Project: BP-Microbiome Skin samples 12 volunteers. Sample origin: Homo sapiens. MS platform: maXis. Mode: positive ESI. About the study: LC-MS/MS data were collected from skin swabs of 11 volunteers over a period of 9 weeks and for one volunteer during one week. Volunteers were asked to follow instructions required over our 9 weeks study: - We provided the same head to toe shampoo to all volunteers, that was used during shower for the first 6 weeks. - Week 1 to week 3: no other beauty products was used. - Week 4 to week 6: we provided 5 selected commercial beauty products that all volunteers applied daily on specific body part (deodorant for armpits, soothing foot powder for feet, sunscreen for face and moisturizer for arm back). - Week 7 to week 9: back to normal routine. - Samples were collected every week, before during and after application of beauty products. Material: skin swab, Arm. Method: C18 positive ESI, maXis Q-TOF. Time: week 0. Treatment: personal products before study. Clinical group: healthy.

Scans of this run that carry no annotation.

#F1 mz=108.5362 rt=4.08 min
87.0044|999
88.0253|246
97.0310|738
98.0244|400

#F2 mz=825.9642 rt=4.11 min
161.0426|323
245.8941|341
247.1408|473
337.2483|323
383.1982|377
404.1561|329
487.8954|389
534.0462|347
581.9300|473
825.9700|999

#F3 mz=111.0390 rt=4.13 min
79.0210|285
87.0062|579
88.0234|999
97.0330|404
106.0285|103

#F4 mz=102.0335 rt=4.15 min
79.0183|328
88.0248|999
97.0232|147

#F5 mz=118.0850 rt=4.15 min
101.0208|200
102.0605|329
112.9776|247
118.0863|999

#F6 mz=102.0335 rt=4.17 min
79.0196|557
88.0242|920
97.0272|999
100.0323|371

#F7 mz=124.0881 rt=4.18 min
91.0272|488
96.1051|403
100.0302|511
124.0851|999

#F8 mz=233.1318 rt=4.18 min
87.0430|856
129.0553|742
167.9440|842
172.1024|885
185.0552|927
202.9624|599
203.0814|999
214.1024|756
216.9420|400
227.9588|742

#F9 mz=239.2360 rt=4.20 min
95.0828|595
101.0709|479
110.0953|471
117.0173|355
143.1082|537
163.0740|999
172.0964|471
177.1081|553
187.1379|190
205.1176|239

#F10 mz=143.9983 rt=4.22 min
106.9661|527
121.9648|999
125.9866|546
126.9949|314
127.0711|500
131.9620|416

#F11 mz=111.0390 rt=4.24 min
77.9942|615
79.0175|968
87.0044|830
88.0216|830
96.0057|722
99.0140|999
99.9925|400
100.0283|968

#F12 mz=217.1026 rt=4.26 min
88.1148|742
97.0662|770
158.0806|870
163.0390|999
166.9919|571
171.0958|642
174.9399|785
176.9756|599
178.9859|828
197.1170|785

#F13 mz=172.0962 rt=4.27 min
101.0568|879
109.1045|626
111.0420|522
113.0938|462
113.9410|999
136.1230|686
148.9777|775
149.9463|701
155.1097|820
172.0990|656

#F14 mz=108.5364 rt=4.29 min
76.9984|955
77.9994|999
87.0043|999
88.0831|191
89.9625|279
105.0116|455

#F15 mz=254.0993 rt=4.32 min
99.9885|434
111.1217|420
113.1298|462
163.0746|744
172.0990|999
175.1110|462
186.1112|455
214.1226|434
249.9927|372
254.1017|682

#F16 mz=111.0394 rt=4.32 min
87.0062|602
88.0225|458
99.0132|999
99.9289|107

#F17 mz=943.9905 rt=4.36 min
254.1082|100
255.1550|113
345.8966|96
405.0918|113
418.1182|113
470.0198|121
686.8165|121
764.3798|115
921.9958|126
943.9915|999

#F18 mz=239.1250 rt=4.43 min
85.1024|104
111.1008|27
123.0607|31
137.1339|100
156.0492|68
160.9846|67
196.0636|88
239.1224|999

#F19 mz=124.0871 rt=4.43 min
89.0204|649
90.0154|453
91.0272|435
97.0546|51
100.0363|495
105.0300|504
105.9345|333
106.9435|307
124.0864|999

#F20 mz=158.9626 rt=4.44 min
97.9713|639
111.9679|704
117.9373|770
131.9735|901
135.9492|917
140.9901|753
148.9744|524
149.0108|344
151.0684|999

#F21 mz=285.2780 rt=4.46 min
108.0544|999
140.0710|888
164.9587|602
206.0269|951
213.0740|729
226.1017|777
239.1254|682
244.0132|714
266.2505|682

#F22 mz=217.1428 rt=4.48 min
97.1035|273
154.9658|218
172.1016|375
173.1280|382
174.0919|437
174.9559|562
175.0532|351
199.0000|476
199.1346|258
217.1395|999

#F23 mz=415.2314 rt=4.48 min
205.0550|476
248.8564|453
273.0959|484
297.0999|453
314.2678|999
329.0592|492
354.9204|460
356.9156|453
399.2079|562
415.2371|609

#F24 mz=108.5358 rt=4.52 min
86.0078|949
87.0044|999
96.9762|475
107.0154|749

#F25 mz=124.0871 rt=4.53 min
82.9529|70
86.1129|622
91.0249|552
100.0319|999
102.0284|580
104.0280|440
124.0877|957

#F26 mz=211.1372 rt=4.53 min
95.0440|483
97.1055|387
98.9872|467
105.0687|475
130.0865|660
149.0584|725
187.9572|395
193.1344|443
195.1239|427
211.1378|999

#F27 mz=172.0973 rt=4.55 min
87.0471|680
114.0959|999
117.0775|166
131.9324|611
155.1119|361

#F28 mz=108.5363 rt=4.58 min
87.0043|661
88.0216|620
89.5050|443
89.8249|193
92.4170|371
94.0813|339
97.5133|177
98.5102|999
98.5348|72

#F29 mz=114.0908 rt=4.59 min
113.0622|121
114.0217|125
114.0657|180
114.0910|999

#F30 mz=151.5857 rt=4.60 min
95.0827|843
106.9989|532
109.0609|818
111.0148|739
130.9978|753
134.8619|818
135.0975|389
140.0774|999
149.0835|843

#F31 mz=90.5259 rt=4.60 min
79.0140|533
88.0215|999
90.5267|413

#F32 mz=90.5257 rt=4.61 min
88.0263|999

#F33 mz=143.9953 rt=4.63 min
84.9693|369
91.0594|522
95.0187|54
103.9570|288
121.9658|999
125.0222|666
126.9523|441
131.9620|837
133.8872|396
143.9989|639

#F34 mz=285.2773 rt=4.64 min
103.0752|429
144.1087|535
158.9806|457
177.9424|429
207.0552|528
226.2114|429
227.1708|506
263.0101|450
267.1497|471
285.2754|999

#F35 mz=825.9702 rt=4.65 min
175.0821|183
259.1429|229
263.9071|206
302.1028|194
421.1193|214
473.0414|202
478.9572|198
647.2874|206
730.4155|210
825.9697|999

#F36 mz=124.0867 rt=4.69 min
81.0162|437
81.0609|144
88.0402|662
88.9509|300
91.0275|493
97.0310|481
100.0283|293
113.0326|356
120.9724|256
124.0858|999

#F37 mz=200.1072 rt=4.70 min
117.9372|312
128.9536|619
150.9803|447
158.9523|340
159.9721|318
165.0683|296
167.0768|340
177.9826|396
184.1529|273
200.1060|999

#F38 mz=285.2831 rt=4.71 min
89.0616|35
109.1038|42
175.1084|33
184.1827|38
240.2327|999
241.2333|212
242.2292|35
242.2617|38
247.2470|34
266.9255|32

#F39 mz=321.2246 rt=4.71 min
85.0316|622
96.0369|336
127.1069|483
145.0493|999
166.0634|475
201.0100|426
247.0657|581
292.0129|540
317.1180|508
318.0284|393

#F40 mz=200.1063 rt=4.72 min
130.9455|545
142.9346|445
155.9795|618
158.9594|863
160.9719|454
163.0315|490
182.9689|518
184.1476|463
191.1199|672
200.1049|999

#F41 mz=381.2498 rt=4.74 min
85.0298|268
123.1158|272
196.9162|242
347.2585|226
349.1875|322
356.2023|230
363.3437|234
365.2940|222
375.2085|247
381.2488|999

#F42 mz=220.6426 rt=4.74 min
109.1004|253
115.0856|219
160.9820|223
178.0431|278
191.1208|266
200.1299|464
207.1055|245
209.1376|999
215.0546|219
217.1147|261

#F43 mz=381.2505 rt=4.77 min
193.1434|262
200.1232|304
232.1042|229
246.1698|262
263.1262|221
285.6850|237
306.1971|287
351.2298|254
379.2198|221
381.2504|999

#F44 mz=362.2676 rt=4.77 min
174.8112|306
240.2324|999
241.2325|315
241.2572|249
250.1279|344
262.2182|822
263.2132|263
303.0572|253
307.2724|798
340.0908|253

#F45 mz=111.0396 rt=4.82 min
79.0198|563
88.0237|999
99.0089|546
100.0382|512
105.0177|580

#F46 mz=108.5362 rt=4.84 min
77.9977|291
87.0015|943
89.0072|805
90.9494|999
97.0310|971
98.0135|985
100.0283|819
106.0347|721

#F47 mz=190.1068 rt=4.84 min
87.0450|612
118.9432|500
129.9442|451
130.0881|443
144.0633|411
148.0973|500
160.0350|612
178.0696|596
188.1208|483
190.1104|999

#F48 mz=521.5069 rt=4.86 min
171.1390|509
215.1712|564
247.0065|537
320.9578|527
410.7732|555
466.8104|684
477.2882|546
498.4809|999
499.2633|657
507.5032|980

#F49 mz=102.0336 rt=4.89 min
79.0175|999
84.0100|880
84.9639|452
88.0223|428
90.9078|202
91.0251|797
97.0311|714
102.0304|785

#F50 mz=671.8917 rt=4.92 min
89.0599|331
131.0752|285
171.1364|999
171.1666|411
177.1107|360
215.1624|331
254.9169|303
313.1621|290
340.1714|388
403.1816|285

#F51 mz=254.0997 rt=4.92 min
170.0215|177
172.0952|999
173.1018|215
195.0656|173
203.1464|177
208.2125|181
212.0218|296
214.0063|173
227.9827|192
254.1000|265

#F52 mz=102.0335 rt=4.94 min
79.0172|999
83.0109|150
84.9594|311
88.0221|894
91.0291|283
92.0752|150
97.0283|760
97.0487|89
97.9398|189
100.0044|339

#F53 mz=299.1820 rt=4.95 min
99.0782|107
173.0076|116
240.2307|105
248.0917|126
260.2288|122
275.2584|118
277.1084|135
280.2644|101
281.0770|118
299.1831|999

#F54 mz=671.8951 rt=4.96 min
80.9804|496
145.0552|579
171.1385|785
172.1390|917
177.1150|730
265.1486|441
267.1009|434
482.2474|427
669.8965|434
671.8977|999

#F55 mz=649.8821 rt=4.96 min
127.0374|200
127.0778|249
128.1174|200
171.1378|999
172.1354|349
177.1191|268
630.8696|223
641.3743|194
647.9095|207
649.8805|327

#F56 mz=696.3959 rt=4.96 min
133.0892|467
133.1086|260
154.1922|276
171.1383|628
609.8767|268
639.3209|302
693.3837|681
693.8649|280
694.4174|509
696.3879|999

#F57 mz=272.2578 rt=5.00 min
82.0663|193
107.0915|220
117.0602|376
217.0824|213
224.2282|305
232.9104|169
253.2121|166
254.2493|931
255.2470|180
272.2549|999

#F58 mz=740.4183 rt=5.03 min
134.9751|322
171.1372|999
172.1423|553
467.6781|336
722.4429|368
729.4225|479
729.9471|331
737.4084|373
738.4338|672
740.4189|718

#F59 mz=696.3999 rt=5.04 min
89.0623|764
133.0833|513
171.1357|825
246.9126|704
291.8499|573
314.2676|521
525.2803|513
638.3461|565
694.4105|999
696.3923|747

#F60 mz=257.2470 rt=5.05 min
117.0877|807
124.0462|766
135.1155|725
153.1719|999
163.1432|630
191.1814|684
236.9629|862
237.2262|712
240.1499|766
241.1831|657
